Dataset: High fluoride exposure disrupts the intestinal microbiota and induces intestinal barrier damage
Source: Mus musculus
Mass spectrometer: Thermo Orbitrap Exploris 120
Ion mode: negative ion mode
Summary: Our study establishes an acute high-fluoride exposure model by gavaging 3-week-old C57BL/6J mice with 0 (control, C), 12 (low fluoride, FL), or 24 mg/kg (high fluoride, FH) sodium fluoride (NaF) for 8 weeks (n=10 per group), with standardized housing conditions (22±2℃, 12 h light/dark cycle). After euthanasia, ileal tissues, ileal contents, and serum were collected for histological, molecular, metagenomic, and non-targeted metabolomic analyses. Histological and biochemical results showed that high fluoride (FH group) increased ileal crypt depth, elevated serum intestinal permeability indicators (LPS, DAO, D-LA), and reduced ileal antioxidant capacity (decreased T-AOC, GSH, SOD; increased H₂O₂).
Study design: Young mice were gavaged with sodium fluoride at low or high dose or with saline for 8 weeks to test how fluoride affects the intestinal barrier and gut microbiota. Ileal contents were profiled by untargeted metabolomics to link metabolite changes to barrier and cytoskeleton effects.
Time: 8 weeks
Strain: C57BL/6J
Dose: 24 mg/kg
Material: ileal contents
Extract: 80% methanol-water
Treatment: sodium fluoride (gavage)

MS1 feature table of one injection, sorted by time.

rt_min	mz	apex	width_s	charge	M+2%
3.91	439.160	6.1e5	1	-	-
3.91	235.064	4.9e5	2	-	-
3.91	361.149	4.2e5	1	-	-
3.91	361.222	4.1e5	2	-	-
3.91	581.270	3.0e6	2	1	-
3.91	469.266	1.8e6	2	1	-
3.91	162.839	8.9e5	2	-	-
3.91	292.093	6.9e5	1	-	-
3.91	494.288	6.7e5	1	-	-
3.91	509.239	6.1e5	1	-	-
3.91	501.251	5.9e5	2	-	-
3.92	343.211	2.3e6	2	1	-
3.92	75.009	2.0e6	30	-	-
3.92	243.123	1.6e6	2	-	-
3.92	658.325	1.1e6	2	-	-
3.92	195.810	8.1e5	3	-	-
3.92	690.309	7.2e5	1	-	-
3.92	645.287	5.5e5	3	-	-
3.92	304.614	2.2e6	12	-	-
3.92	481.220	1.7e6	2	1	-
3.92	375.165	5.6e5	2	-	-
3.93	508.236	1.6e6	2	-	-
3.93	389.162	1.3e6	2	-	-
3.94	393.193	2.2e6	3	-	-
3.94	848.297	2.2e6	2	-	-
3.94	128.823	2.7e6	2	-	-
3.94	514.601	3.1e6	3	-	-
3.96	128.821	3.0e6	3	-	-
3.96	516.340	1.8e6	7	-	-
3.99	542.279	3.4e6	5	-	-
4.01	485.276	2.9e6	1	-	-
4.01	75.149	2.6e6	3	-	-
4.03	433.113	2.9e6	2	-	-
4.04	128.317	1.8e6	3	-	-
4.04	259.064	1.8e6	1	-	-
4.05	393.194	2.7e6	5	-	-
4.06	128.319	3.0e6	4	-	-
4.07	128.065	2.4e6	5	-	-
4.07	275.095	2.3e6	4	-	-
4.07	319.122	2.0e6	4	-	-
4.08	352.057	1.7e6	5	-	-
4.08	352.121	2.8e6	5	-	-
4.08	269.045	1.6e6	6	-	-
4.08	863.280	1.5e6	1	-	-
4.09	356.152	2.9e6	3	-	-
4.10	333.007	3.0e6	5	-	-
4.10	592.225	2.1e6	1	-	-
4.10	467.263	2.9e6	2	-	-
4.10	514.203	9.9e5	1	-	-
4.11	563.380	3.3e6	2	1	-
4.11	613.195	2.4e6	5	-	-
4.11	934.535	2.0e6	2	-	-
4.11	287.611	3.1e6	2	-	-
4.11	393.064	1.5e6	4	-	-
4.12	207.051	1.7e6	7	-	-
4.13	519.307	2.2e6	2	-	-
4.13	100.933	1.5e6	4	-	-
4.14	294.601	2.1e6	4	-	-
4.14	676.337	2.0e6	5	1	-
4.14	416.210	1.9e6	2	-	-
4.14	532.280	1.4e6	4	-	-
4.15	341.105	3.3e6	4	-	-
4.15	546.282	1.3e6	5	-	-
4.15	411.205	7.3e5	3	-	-
4.15	531.261	6.9e5	1	-	-
4.15	160.842	8.7e5	3	-	-
4.15	305.124	6.3e5	3	-	-
4.16	494.311	2.4e6	3	1	-
4.16	197.807	1.8e6	2	-	-
4.16	364.178	1.2e6	3	-	-
4.16	288.113	1.2e6	4	-	-
4.16	423.645	2.0e6	2	-	-
4.16	572.325	1.7e6	5	-	-
4.16	501.269	1.2e6	2	-	-
4.16	525.271	9.8e5	3	-	-
4.16	491.285	9.3e5	3	-	-
4.16	580.254	8.7e5	3	-	-
4.16	112.985	8.3e5	3	-	-
4.16	542.278	1.2e6	2	-	-
4.16	162.839	1.0e6	1	-	-
4.17	936.549	3.2e6	2	1	-
4.17	134.894	2.2e6	2	-	-
4.17	195.810	1.4e6	2	-	-
4.17	639.298	1.3e6	2	-	-
4.17	524.298	1.2e6	2	-	-
4.17	179.056	1.1e6	4	-	-
4.17	596.237	2.4e6	5	-	-
4.17	583.311	1.8e6	2	-	-
4.17	116.928	1.6e6	3	-	-
4.17	458.275	1.2e6	2	-	-
4.17	448.236	1.1e6	4	-	-
4.18	922.570	2.5e6	1	-	-
4.18	526.284	2.4e6	3	-	-
4.18	557.296	2.4e6	3	1	-
4.18	663.337	2.3e6	1	-	-
4.18	288.619	2.0e6	2	-	-
4.18	199.996	2.0e6	3	-	-
4.19	529.265	3.5e6	3	-	-
4.19	938.564	2.9e6	3	1	-
4.19	465.304	2.2e6	4	-	-
